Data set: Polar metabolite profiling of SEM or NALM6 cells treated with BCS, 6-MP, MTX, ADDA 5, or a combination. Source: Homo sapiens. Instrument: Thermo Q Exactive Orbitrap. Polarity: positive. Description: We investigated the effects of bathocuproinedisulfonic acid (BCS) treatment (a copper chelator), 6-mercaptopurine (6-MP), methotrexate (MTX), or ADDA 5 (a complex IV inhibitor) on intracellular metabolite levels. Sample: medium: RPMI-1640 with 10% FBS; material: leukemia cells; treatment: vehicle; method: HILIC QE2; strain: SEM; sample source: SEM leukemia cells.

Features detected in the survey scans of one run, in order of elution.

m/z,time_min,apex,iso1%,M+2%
434.935,6.44,3.5e5,-,-
461.045,6.44,2.4e5,-,-
140.071,6.44,1.6e5,-,-
314.087,6.44,1.3e5,-,-
119.082,6.47,8.9e5,-,-
438.124,6.47,6.8e5,-,-
557.118,6.47,3.1e5,-,-
197.045,6.47,2.5e5,-,-
342.060,6.47,1.1e5,-,-
194.085,6.47,1.1e5,-,-
336.326,6.47,1.1e5,-,-
297.135,6.47,9.4e4,-,-
123.055,6.49,1.1e6,-,-
189.087,6.49,9.8e5,8,-
102.058,6.49,2.5e5,-,-
255.097,6.49,2.3e5,-,-
104.059,6.49,1.8e5,-,-
408.113,6.49,1.4e5,-,-
196.072,6.49,1.3e5,-,-
142.098,6.49,1.1e5,-,-
592.088,6.49,1.0e5,-,-
82.052,6.49,9.8e4,-,-
147.080,6.49,9.5e4,-,-
329.134,6.49,9.4e4,-,-
233.077,6.52,7.7e5,-,-
165.087,6.52,3.1e5,-,-
185.045,6.52,1.6e5,-,-
95.060,6.52,1.5e5,-,-
268.092,6.52,1.2e5,-,-
327.008,6.52,1.1e5,-,-
157.050,6.52,1.0e5,-,-
89.071,6.52,9.3e4,-,-
212.055,6.54,7.2e5,-,-
111.055,6.54,6.0e5,-,-
230.066,6.54,5.3e5,-,-
373.280,6.54,4.3e5,24,-
349.124,6.54,2.7e5,-,-
161.096,6.54,1.1e5,-,-
306.118,6.54,9.5e4,-,-
316.113,6.54,9.3e4,-,-
460.042,6.57,1.1e6,-,-
178.050,6.57,4.2e5,-,-
341.047,6.57,2.9e5,-,-
254.065,6.57,1.4e5,-,-
476.016,6.57,1.3e5,-,-
304.051,6.57,1.1e5,-,-
128.143,6.57,1.1e5,-,-
228.232,6.57,1.0e5,-,-
787.602,6.57,9.9e4,-,-
147.092,6.57,9.5e4,-,-
493.120,6.59,4.7e5,25,-
277.199,6.59,1.5e5,-,-
96.044,6.59,9.3e4,-,-
187.071,6.61,4.7e5,-,-
177.087,6.61,4.4e5,-,-
194.045,6.61,2.1e5,-,-
305.134,6.61,1.0e5,-,-
304.113,6.64,1.6e5,-,-
139.039,6.64,9.4e4,-,-
152.057,6.66,1.1e6,-,-
482.123,6.66,2.8e5,-,-
209.154,6.66,1.0e5,-,-
218.066,6.69,4.7e5,-,-
437.080,6.69,2.1e5,-,-
345.086,6.69,2.1e5,-,-
630.048,6.69,1.4e5,-,-
146.045,6.71,1.1e6,-,-
366.075,6.71,2.7e5,35,-
180.050,6.71,1.4e5,-,-
836.914,6.74,5.8e5,39,-
202.082,6.74,1.2e5,-,-
852.888,6.74,1.1e5,-,-
404.982,6.74,1.1e5,-,-
128.034,6.76,3.0e5,-,-
129.102,6.76,2.8e5,-,-
467.090,6.76,2.2e5,-,-
209.077,6.76,1.5e5,-,-
178.123,6.78,4.1e5,-,-
287.123,6.78,2.0e5,-,-
522.082,6.78,1.9e5,-,-
173.165,6.78,9.7e4,-,-
188.055,6.81,2.9e5,-,-
203.139,6.83,4.4e5,-,-
282.060,6.83,9.9e4,-,-
410.101,6.86,6.2e5,20,-
202.119,6.86,6.1e5,-,-
134.081,6.86,4.5e5,-,-
234.077,6.86,3.1e5,-,-
276.107,6.86,2.4e5,-,-
246.108,6.86,2.3e5,-,-
127.039,6.86,1.6e5,-,-
252.048,6.86,1.5e5,-,-
538.113,6.86,1.2e5,-,-
386.118,6.86,1.0e5,-,-
100.112,6.88,8.8e5,-,-
161.092,6.88,4.8e5,-,-
232.043,6.88,2.8e5,-,-
200.103,6.88,1.9e5,-,-
150.076,6.88,1.7e5,-,-
130.086,6.88,1.1e5,-,-
330.080,6.88,1.1e5,-,-
260.076,6.91,7.6e5,-,-
200.056,6.91,3.6e5,-,-
316.043,6.91,1.1e5,-,-
180.087,6.91,1.0e5,-,-
213.048,6.91,9.1e4,-,-
278.087,6.93,1.0e6,12,-
260.124,6.93,1.6e5,-,-
182.045,6.96,7.4e5,9,-
194.118,6.96,1.5e5,-,-
804.943,6.98,2.1e5,35,-
550.077,6.98,1.9e5,-,-
381.150,6.98,1.6e5,-,-
113.107,6.98,1.3e5,-,-
577.069,6.98,9.7e4,-,-
440.943,7.00,4.7e5,16,-
444.379,7.00,1.5e5,-,-
408.971,7.03,1.8e5,-,-
349.141,7.03,1.1e5,-,-
172.108,7.03,9.5e4,-,-
72.081,7.05,5.0e5,-,-
244.081,7.05,4.3e5,-,-
320.078,7.05,2.4e5,-,-
196.108,7.05,1.6e5,-,-
329.005,7.05,1.0e5,-,-
288.203,7.05,1.0e5,-,-
77.091,7.08,1.2e6,-,-
85.028,7.08,4.8e5,-,-
244.093,7.08,3.3e5,-,-
299.086,7.08,3.2e5,-,-
367.134,7.08,3.0e5,-,-
132.095,7.08,2.1e5,-,-
396.161,7.08,1.9e5,-,-
120.057,7.08,1.1e5,-,-
327.082,7.10,3.4e5,-,-
119.090,7.10,2.7e5,-,-
413.141,7.10,1.6e5,-,-
120.073,7.10,1.5e5,-,-
338.088,7.10,1.1e5,-,-
505.385,7.10,1.1e5,-,-
319.094,7.10,9.1e4,-,-
293.098,7.13,6.1e5,-,-
165.087,7.13,3.3e5,-,-
263.087,7.13,2.1e5,-,-
173.201,7.13,1.7e5,-,-
224.039,7.13,1.5e5,-,-
337.104,7.13,1.5e5,-,-
123.097,7.13,1.4e5,-,-
310.124,7.13,1.2e5,-,-
257.113,7.13,1.1e5,-,-
129.139,7.13,1.0e5,-,-
250.111,7.13,1.0e5,-,-
214.119,7.13,9.4e4,-,-
166.098,7.15,1.1e6,10,-
247.109,7.15,3.3e5,-,-
121.063,7.15,2.6e5,-,-
146.165,7.15,2.3e5,-,-
196.028,7.15,2.1e5,-,-
206.077,7.15,1.4e5,-,-
181.029,7.18,3.6e5,-,-
393.150,7.18,3.1e5,-,-
158.093,7.18,2.2e5,-,-
309.070,7.18,2.0e5,-,-
124.024,7.18,2.0e5,-,-
353.098,7.18,1.5e5,-,-
721.505,7.18,1.4e5,-,-
167.049,7.18,1.4e5,-,-
165.051,7.20,1.1e6,-,-
295.053,7.20,1.0e6,-,-
120.069,7.20,3.2e5,-,-
383.102,7.20,2.6e5,-,-
267.097,7.20,2.4e5,-,-
205.191,7.20,2.1e5,-,-
205.118,7.20,2.0e5,-,-
88.112,7.20,1.8e5,-,-
120.060,7.20,1.7e5,-,-
116.067,7.23,6.5e5,-,-
409.085,7.23,4.9e5,-,-
350.059,7.23,3.8e5,-,-
241.155,7.23,3.2e5,-,-
504.071,7.23,3.0e5,-,-
180.113,7.23,1.8e5,-,-
338.098,7.23,1.8e5,-,-
140.002,7.23,1.7e5,-,-
195.077,7.25,1.2e6,11,-
227.066,7.25,8.5e5,-,-
286.103,7.25,8.0e5,-,-
242.113,7.25,6.8e5,-,-
298.053,7.25,6.2e5,-,-
341.097,7.25,5.8e5,-,-
160.133,7.25,4.8e5,-,-
278.075,7.25,4.6e5,-,-
111.055,7.25,4.1e5,-,-
476.037,7.25,3.7e5,-,-
275.123,7.25,3.6e5,-,-
447.136,7.25,3.3e5,-,-
311.108,7.25,2.9e5,-,-
228.098,7.25,2.8e5,-,-
268.092,7.25,2.7e5,-,-
345.129,7.25,2.7e5,-,-
